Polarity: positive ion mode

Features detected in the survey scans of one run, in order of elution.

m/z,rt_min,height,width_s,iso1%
245.881,14.52,3.4e1,11,-
241.891,14.52,3.3e1,4,-
548.505,14.52,3.2e1,6,-
462.402,14.52,3.2e1,12,-
450.399,14.53,5.0e1,8,-
465.397,14.53,4.2e1,2,-
790.576,14.53,4.1e1,8,-
628.489,14.53,3.9e1,12,-
380.330,14.53,3.6e1,4,-
590.555,14.53,3.3e1,6,-
439.379,14.53,2.9e1,3,-
441.347,14.53,2.8e1,6,-
484.378,14.54,9.3e1,30,-
540.443,14.54,5.5e1,6,-
508.474,14.54,4.3e1,8,-
512.411,14.54,3.9e1,3,-
453.413,14.54,3.6e1,11,-
434.369,14.54,3.0e1,5,-
313.909,14.54,2.7e1,7,-
186.981,14.54,8.8e1,21,-
476.418,14.54,4.6e1,4,-
490.436,14.54,4.4e1,5,-
145.960,14.54,4.0e1,7,-
443.337,14.54,3.6e1,9,-
367.185,14.54,3.2e1,5,-
502.427,14.54,3.1e1,7,-
702.527,14.55,7.1e1,7,-
243.887,14.55,6.1e1,14,-
556.429,14.55,4.5e1,4,-
467.436,14.56,2.7e1,3,-
516.450,14.56,2.7e1,3,-
481.452,14.56,2.7e1,6,-
156.992,14.57,3.1e1,5,-
394.337,14.58,3.3e1,4,-
580.558,14.58,3.3e1,5,-
660.488,14.58,2.8e1,4,-
366.315,14.59,5.6e1,3,-
144.982,14.59,3.4e1,10,-
438.389,14.60,7.8e1,7,-
379.308,14.60,3.9e1,13,-
245.884,14.60,3.5e1,7,-
454.436,14.60,3.5e1,5,-
467.429,14.60,3.0e1,6,-
436.385,14.60,2.9e1,5,-
452.410,14.60,8.8e1,4,-
672.507,14.60,3.5e1,6,-
592.561,14.60,3.1e1,3,-
424.367,14.62,7.2e1,3,-
499.391,14.62,3.3e1,7,-
241.885,14.62,2.9e1,5,-
760.555,14.62,2.8e1,10,-
182.963,14.63,9.1e1,5,-
496.435,14.63,7.0e1,3,-
702.519,14.63,6.7e1,14,-
256.265,14.63,6.2e1,16,-
408.362,14.63,5.9e1,28,-
578.553,14.63,3.0e1,6,-
573.440,14.63,3.0e1,5,-
554.556,14.63,2.8e1,9,-
492.452,14.64,6.3e1,9,-
494.460,14.64,4.4e1,18,-
508.471,14.64,3.9e1,6,-
394.342,14.64,3.4e1,6,-
588.542,14.64,2.9e1,3,-
490.435,14.65,5.6e1,8,-
556.437,14.65,4.2e1,3,-
580.569,14.65,3.3e1,4,-
659.509,14.65,3.1e1,6,-
543.444,14.65,2.9e1,6,-
158.962,14.65,2.9e1,3,-
223.992,14.65,8.3e1,7,-
440.360,14.65,7.1e1,3,-
530.452,14.65,4.1e1,4,-
505.446,14.65,2.9e1,6,-
335.272,14.66,5.4e1,7,-
571.450,14.66,3.7e1,5,-
747.538,14.66,3.0e1,6,-
602.557,14.66,3.0e1,4,-
174.957,14.66,2.8e1,3,-
554.435,14.66,2.8e1,6,-
512.408,14.67,6.5e1,7,-
454.373,14.67,6.3e1,5,-
492.446,14.67,6.2e1,3,-
485.383,14.67,3.8e1,5,-
464.414,14.68,6.6e1,9,-
445.321,14.68,4.5e1,8,-
538.524,14.68,4.3e1,7,-
637.290,14.68,4.2e1,10,-
286.910,14.68,2.9e1,6,-
529.417,14.69,3.8e1,5,-
379.304,14.69,3.7e1,9,-
514.419,14.69,2.7e1,3,-
456.446,14.70,3.6e1,5,-
452.405,14.71,9.5e1,13,-
141.985,14.71,7.8e1,23,-
527.430,14.71,4.7e1,9,-
628.480,14.71,4.4e1,6,-
380.328,14.71,4.4e1,3,-
552.524,14.71,3.8e1,5,-
245.881,14.71,3.6e1,6,-
442.427,14.71,3.5e1,15,-
477.421,14.71,3.5e1,8,-
618.579,14.71,3.0e1,4,-
470.469,14.71,2.9e1,6,-
528.409,14.71,9.3e1,13,-
243.884,14.71,7.2e1,5,-
366.315,14.71,6.2e1,5,-
490.425,14.71,5.6e1,4,-
396.333,14.71,4.7e1,9,-
550.510,14.71,3.9e1,5,-
658.494,14.72,7.8e1,8,-
408.359,14.72,5.2e1,4,-
530.462,14.72,4.0e1,2,-
502.433,14.72,3.7e1,5,-
590.554,14.72,3.4e1,3,-
716.554,14.73,3.2e1,5,-
526.429,14.74,1.0e2,4,-
408.365,14.75,4.8e1,7,-
562.517,14.75,4.2e1,6,-
426.405,14.75,3.0e1,3,-
453.781,14.75,2.8e1,10,-
475.392,14.75,2.8e1,6,-
584.479,14.76,5.6e1,5,-
335.278,14.76,5.1e1,4,-
465.404,14.76,4.9e1,6,-
578.548,14.76,4.2e1,3,-
144.988,14.76,3.7e1,3,-
541.431,14.76,3.3e1,4,-
498.394,14.76,6.8e1,6,-
518.461,14.76,4.7e1,11,-
115.967,14.76,4.5e1,52,-
566.553,14.76,4.2e1,14,-
510.490,14.76,4.0e1,11,-
516.448,14.76,3.6e1,4,-
357.259,14.76,3.0e1,7,-
648.624,14.76,2.7e1,8,-
476.424,14.77,4.9e1,6,-
422.362,14.77,3.8e1,7,-
473.356,14.77,3.4e1,9,-
449.386,14.77,2.8e1,6,-
494.807,14.77,2.8e1,10,-
556.436,14.78,6.0e1,4,-
481.455,14.78,4.4e1,9,-
456.450,14.78,4.3e1,4,36
453.403,14.78,4.2e1,3,-
522.491,14.78,4.1e1,9,-
554.442,14.78,2.8e1,4,-
484.376,14.79,1.0e2,2,-
496.443,14.79,8.5e1,5,-
495.459,14.79,3.4e1,6,-
448.383,14.79,3.1e1,3,-
574.515,14.79,2.8e1,3,-
504.444,14.80,5.7e1,4,-
562.531,14.80,4.1e1,8,-
519.458,14.80,3.4e1,5,-
616.466,14.80,3.4e1,4,-
463.393,14.80,3.2e1,5,-
469.450,14.80,2.9e1,6,-
618.569,14.80,2.8e1,4,-
379.302,14.81,4.8e1,3,-
401.284,14.81,4.1e1,4,-
491.437,14.81,3.8e1,4,-
476.413,14.82,4.9e1,16,-
450.395,14.82,4.0e1,4,-
513.416,14.82,3.4e1,9,-
780.540,14.82,3.0e1,13,-
508.481,14.82,6.5e1,5,-
518.452,14.82,4.8e1,5,-
578.555,14.82,4.6e1,5,-
470.465,14.82,3.7e1,5,-
478.431,14.83,8.1e1,19,-
440.348,14.83,7.0e1,3,-
499.397,14.84,4.3e1,9,-
421.347,14.84,4.1e1,11,-
182.964,14.85,1.2e2,12,-
702.530,14.85,6.2e1,13,54
730.554,14.85,3.6e1,7,-
630.464,14.85,3.0e1,5,-
391.287,14.85,2.9e1,5,-
144.984,14.86,4.9e1,5,-
477.407,14.86,3.2e1,4,-
428.419,14.86,3.0e1,5,-
610.609,14.86,2.9e1,5,-
605.548,14.86,2.8e1,4,-
377.322,14.86,2.7e1,5,-
283.284,14.87,5.8e1,10,-
495.466,14.87,5.1e1,4,-
606.587,14.87,4.8e1,8,-
546.492,14.87,3.5e1,9,-
602.552,14.87,3.3e1,10,-
543.444,14.87,3.2e1,4,-
425.382,14.87,2.8e1,5,-
466.428,14.87,1.1e2,23,-
270.279,14.87,1.0e2,15,-
520.482,14.87,6.6e1,5,-
534.495,14.87,6.4e1,10,-
530.464,14.87,4.7e1,3,-
544.468,14.87,4.2e1,5,-
100.014,14.87,3.8e1,40,-
533.479,14.87,3.7e1,6,-
